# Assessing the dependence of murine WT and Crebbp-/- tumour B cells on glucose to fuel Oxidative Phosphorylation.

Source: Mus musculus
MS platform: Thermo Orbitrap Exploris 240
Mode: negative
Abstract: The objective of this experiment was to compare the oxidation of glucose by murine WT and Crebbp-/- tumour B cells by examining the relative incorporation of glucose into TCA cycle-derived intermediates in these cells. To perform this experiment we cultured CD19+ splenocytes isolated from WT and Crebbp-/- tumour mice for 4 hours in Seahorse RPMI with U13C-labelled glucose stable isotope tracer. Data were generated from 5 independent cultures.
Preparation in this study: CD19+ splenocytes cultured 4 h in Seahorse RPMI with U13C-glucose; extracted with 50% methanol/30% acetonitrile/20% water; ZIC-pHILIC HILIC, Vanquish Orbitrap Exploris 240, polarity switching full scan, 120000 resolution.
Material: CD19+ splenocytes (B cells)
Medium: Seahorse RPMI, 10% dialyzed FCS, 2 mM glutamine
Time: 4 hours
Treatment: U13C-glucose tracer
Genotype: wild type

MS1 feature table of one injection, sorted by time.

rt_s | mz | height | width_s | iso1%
481 | 193.014 | 3.8e4 | 45 | -
481 | 540.054 | 3.4e4 | 11 | -
481 | 167.054 | 3.1e4 | 6 | -
482 | 350.040 | 1.6e5 | 8 | -
482 | 307.074 | 8.9e4 | 12 | -
482 | 321.130 | 7.0e4 | 8 | -
482 | 306.065 | 6.0e4 | 9 | -
482 | 344.032 | 4.9e4 | 9 | -
482 | 364.985 | 4.6e4 | 12 | -
482 | 728.252 | 4.4e4 | 13 | -
482 | 750.235 | 4.3e4 | 11 | -
482 | 312.972 | 4.1e4 | 26 | -
482 | 366.005 | 3.3e4 | 6 | -
482 | 197.958 | 3.2e4 | 35 | -
483 | 662.102 | 1.5e5 | 13 | -
483 | 657.125 | 4.1e4 | 7 | -
484 | 517.164 | 2.9e5 | 11 | 20
484 | 311.093 | 2.6e5 | 9 | -
484 | 539.146 | 2.2e5 | 13 | 20
484 | 613.160 | 1.3e5 | 6 | -
484 | 635.143 | 1.1e5 | 8 | -
484 | 304.061 | 1.0e5 | 14 | -
484 | 272.089 | 8.4e4 | 9 | -
484 | 488.027 | 4.8e4 | 16 | -
484 | 410.050 | 4.3e4 | 12 | -
484 | 166.066 | 3.9e4 | 76 | -
484 | 76.520 | 3.1e4 | 10 | -
485 | 209.030 | 2.0e5 | 65 | -
485 | 321.087 | 1.6e5 | 12 | -
485 | 152.535 | 6.9e4 | 12 | -
485 | 519.075 | 5.2e4 | 10 | -
485 | 83.014 | 4.3e4 | 151 | -
485 | 282.995 | 4.0e4 | 297 | -
486 | 208.020 | 2.0e5 | 19 | -
486 | 497.093 | 1.5e5 | 12 | -
486 | 99.045 | 9.6e4 | 20 | -
486 | 188.056 | 5.4e4 | 17 | -
486 | 310.090 | 3.7e4 | 7 | -
486 | 497.081 | 3.5e4 | 7 | -
487 | 305.045 | 6.9e4 | 14 | -
487 | 491.076 | 5.0e4 | 12 | -
487 | 341.993 | 3.8e4 | 14 | -
487 | 203.056 | 3.8e4 | 119 | -
487 | 379.978 | 3.3e4 | 12 | -
487 | 453.136 | 3.3e4 | 6 | -
487 | 515.091 | 3.1e4 | 11 | -
488 | 128.035 | 5.2e5 | 6 | -
488 | 708.182 | 5.5e4 | 10 | -
488 | 146.040 | 4.9e4 | 12 | -
488 | 475.099 | 4.2e4 | 9 | -
488 | 116.929 | 5.7e5 | 9 | -
488 | 379.116 | 2.7e5 | 18 | 14
488 | 475.111 | 1.6e5 | 12 | 25
488 | 165.058 | 8.6e4 | 8 | -
488 | 117.929 | 5.6e4 | 9 | -
488 | 477.093 | 4.5e4 | 10 | -
488 | 121.041 | 4.3e4 | 28 | -
488 | 423.985 | 4.1e4 | 11 | -
488 | 359.140 | 3.7e4 | 9 | -
489 | 110.985 | 8.9e4 | 11 | -
489 | 542.132 | 4.4e4 | 9 | -
489 | 322.073 | 4.1e4 | 8 | -
490 | 245.971 | 3.2e5 | 5 | -
490 | 568.222 | 1.6e5 | 12 | 25
490 | 506.098 | 1.4e5 | 7 | 18
490 | 136.991 | 8.8e4 | 32 | -
490 | 201.981 | 8.3e4 | 7 | -
490 | 184.002 | 8.0e4 | 15 | -
490 | 175.025 | 5.5e4 | 14 | -
490 | 526.156 | 5.4e4 | 10 | -
490 | 189.040 | 5.3e4 | 36 | -
490 | 390.981 | 4.3e4 | 20 | -
490 | 542.143 | 3.7e4 | 7 | -
490 | 226.018 | 3.6e4 | 19 | -
490 | 317.057 | 3.3e4 | 6 | -
491 | 102.056 | 5.4e5 | 15 | 7
491 | 74.025 | 3.0e5 | 27 | -
491 | 397.988 | 2.7e5 | 17 | -
491 | 104.035 | 1.7e5 | 12 | -
491 | 484.116 | 1.3e5 | 7 | -
491 | 266.005 | 7.0e4 | 12 | -
491 | 478.099 | 6.7e4 | 8 | -
491 | 280.020 | 5.3e4 | 8 | -
491 | 192.023 | 5.2e4 | 35 | -
491 | 711.168 | 4.0e4 | 6 | -
491 | 506.086 | 3.3e4 | 9 | -
491 | 188.963 | 3.0e4 | 7 | -
492 | 147.030 | 5.3e5 | 35 | -
492 | 526.169 | 4.3e5 | 9 | 24
492 | 331.046 | 2.9e5 | 9 | 14
492 | 146.042 | 1.4e5 | 12 | -
492 | 359.045 | 1.4e5 | 11 | 20
492 | 353.028 | 1.3e5 | 11 | -
492 | 331.055 | 1.3e5 | 8 | -
492 | 149.056 | 1.0e5 | 9 | -
492 | 337.051 | 1.0e5 | 10 | -
492 | 327.997 | 1.0e5 | 10 | -
492 | 500.081 | 9.6e4 | 8 | -
492 | 250.020 | 9.4e4 | 12 | -
492 | 353.037 | 8.7e4 | 10 | -
